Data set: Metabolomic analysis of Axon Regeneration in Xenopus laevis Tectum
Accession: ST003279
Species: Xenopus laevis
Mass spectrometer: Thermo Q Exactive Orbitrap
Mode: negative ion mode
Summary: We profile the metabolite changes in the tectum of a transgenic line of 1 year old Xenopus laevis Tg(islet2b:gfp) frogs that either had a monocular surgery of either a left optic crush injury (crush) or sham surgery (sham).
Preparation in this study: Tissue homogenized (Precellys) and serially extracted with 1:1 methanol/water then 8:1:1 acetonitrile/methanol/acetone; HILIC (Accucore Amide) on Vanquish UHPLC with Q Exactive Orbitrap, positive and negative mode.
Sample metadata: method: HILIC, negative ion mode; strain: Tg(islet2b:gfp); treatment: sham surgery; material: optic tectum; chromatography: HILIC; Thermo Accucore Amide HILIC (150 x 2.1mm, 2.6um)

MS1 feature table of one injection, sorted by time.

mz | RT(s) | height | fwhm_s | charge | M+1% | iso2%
135.970 | 834 | 3.5e5 | 18 | - | - | -
110.999 | 834 | 3.6e4 | 30 | - | - | -
132.899 | 835 | 6.5e5 | 12 | - | - | -
137.891 | 835 | 4.9e5 | 13 | - | - | -
156.056 | 835 | 2.6e5 | 10 | 1 | 14 | -
162.838 | 836 | 1.1e5 | 27 | - | - | -
178.977 | 836 | 7.8e4 | 5 | - | - | -
99.019 | 836 | 7.8e4 | 16 | - | - | -
172.064 | 836 | 5.9e4 | 13 | - | - | -
72.992 | 836 | 4.4e4 | 14 | - | - | -
158.870 | 836 | 4.3e4 | 42 | - | - | -
172.148 | 836 | 4.1e4 | 19 | - | - | -
82.971 | 837 | 4.4e5 | 9 | - | - | -
143.107 | 837 | 3.1e5 | 12 | - | - | -
109.040 | 837 | 1.2e5 | 6 | - | - | -
134.035 | 837 | 6.1e4 | 3 | - | - | -
122.035 | 837 | 5.1e4 | 9 | - | - | -
107.024 | 837 | 4.6e4 | 12 | - | - | -
150.066 | 837 | 3.9e4 | 21 | - | - | -
108.901 | 838 | 4.5e5 | 8 | - | - | -
135.030 | 838 | 1.2e5 | 13 | - | - | -
102.956 | 839 | 1.3e5 | 13 | - | - | -
197.038 | 839 | 3.8e4 | 21 | - | - | -
106.040 | 840 | 5.7e5 | 5 | - | - | -
116.003 | 840 | 1.9e5 | 15 | - | - | -
118.000 | 840 | 1.3e5 | 14 | - | - | -
199.035 | 840 | 5.1e4 | 12 | - | - | -
142.909 | 841 | 6.2e5 | 8 | - | - | -
105.045 | 841 | 3.4e5 | 17 | - | - | -
277.131 | 841 | 3.8e4 | 16 | - | - | -
197.803 | 841 | 3.2e4 | 9 | - | - | -
140.985 | 843 | 3.4e5 | 10 | - | - | -
142.909 | 844 | 5.9e5 | 5 | - | - | -
117.928 | 844 | 2.9e5 | 68 | - | - | -
132.953 | 844 | 1.7e5 | 18 | - | - | -
156.056 | 847 | 2.4e5 | 6 | - | - | -
352.073 | 847 | 9.2e4 | 6 | - | - | -
178.977 | 847 | 6.9e4 | 7 | - | - | -
118.926 | 848 | 9.4e4 | 22 | - | - | -
119.946 | 849 | 4.8e5 | 30 | - | - | -
137.891 | 849 | 4.0e5 | 7 | - | - | -
135.030 | 849 | 1.3e5 | 8 | - | - | -
132.899 | 850 | 5.6e5 | 12 | - | - | -
119.034 | 851 | 6.2e5 | 67 | - | - | -
160.841 | 852 | 1.2e5 | 12 | - | - | -
106.040 | 853 | 6.1e5 | 3 | - | - | -
118.000 | 853 | 1.5e5 | 4 | - | - | -
163.988 | 853 | 4.5e4 | 18 | - | - | -
140.985 | 854 | 3.7e5 | 7 | - | - | -
105.045 | 854 | 3.7e5 | 5 | - | - | -
182.022 | 855 | 5.4e5 | 31 | - | - | -
108.901 | 855 | 4.7e5 | 21 | - | - | -
156.056 | 855 | 2.6e5 | 7 | - | - | -
157.872 | 855 | 1.2e5 | 21 | - | - | -
193.815 | 856 | 2.3e5 | 9 | - | - | -
226.816 | 856 | 3.2e4 | 22 | - | - | -
377.138 | 856 | 3.2e4 | 28 | - | - | -
132.923 | 857 | 2.1e5 | 24 | - | - | -
172.091 | 858 | 5.1e5 | 9 | - | - | -
137.891 | 858 | 5.0e5 | 8 | 1 | 7 | -
153.991 | 858 | 3.3e4 | 30 | - | - | -
142.909 | 859 | 7.1e5 | 22 | - | - | -
167.931 | 859 | 5.8e5 | 16 | - | - | -
136.892 | 859 | 4.1e5 | 12 | - | - | -
231.932 | 859 | 3.3e5 | 82 | - | - | -
135.970 | 859 | 3.0e5 | 7 | - | - | -
156.056 | 859 | 3.0e5 | 7 | - | - | -
298.943 | 859 | 4.5e4 | 16 | - | - | -
194.855 | 859 | 4.3e4 | 15 | - | - | -
226.135 | 859 | 4.0e4 | 43 | - | - | -
183.905 | 859 | 3.9e4 | 24 | - | - | -
196.842 | 859 | 3.4e4 | 20 | - | - | -
83.024 | 861 | 5.8e5 | 6 | - | - | -
130.956 | 861 | 3.7e5 | 10 | - | - | -
137.891 | 863 | 3.8e5 | 7 | - | - | -
173.094 | 863 | 9.6e4 | 7 | 1 | 22 | -
172.128 | 863 | 4.0e4 | 37 | - | - | -
150.002 | 864 | 4.3e4 | 25 | - | - | -
199.035 | 865 | 5.9e4 | 9 | - | - | -
197.038 | 865 | 4.4e4 | 7 | - | - | -
163.988 | 865 | 4.0e4 | 9 | - | - | -
107.035 | 865 | 3.6e4 | 6 | - | - | -
109.040 | 866 | 1.1e5 | 4 | - | - | -
134.035 | 866 | 8.0e4 | 6 | - | - | -
99.019 | 866 | 6.8e4 | 5 | - | - | -
122.035 | 866 | 5.9e4 | 6 | - | - | -
108.019 | 866 | 4.7e4 | 6 | - | - | -
107.024 | 866 | 4.7e4 | 6 | - | - | -
125.035 | 866 | 4.7e4 | 7 | - | - | -
110.035 | 866 | 4.6e4 | 6 | - | - | -
124.051 | 866 | 4.1e4 | 6 | - | - | -
138.066 | 866 | 3.3e4 | 8 | - | - | -
120.056 | 866 | 3.3e4 | 6 | - | - | -
130.956 | 868 | 4.6e5 | 12 | - | - | -
172.113 | 868 | 5.3e4 | 12 | - | - | -
105.045 | 870 | 4.8e5 | 21 | - | - | -
143.107 | 870 | 3.3e5 | 21 | - | - | -
162.838 | 870 | 9.2e4 | 27 | - | - | -
165.837 | 870 | 6.0e4 | 36 | - | - | -
172.066 | 870 | 5.3e4 | 23 | - | - | -
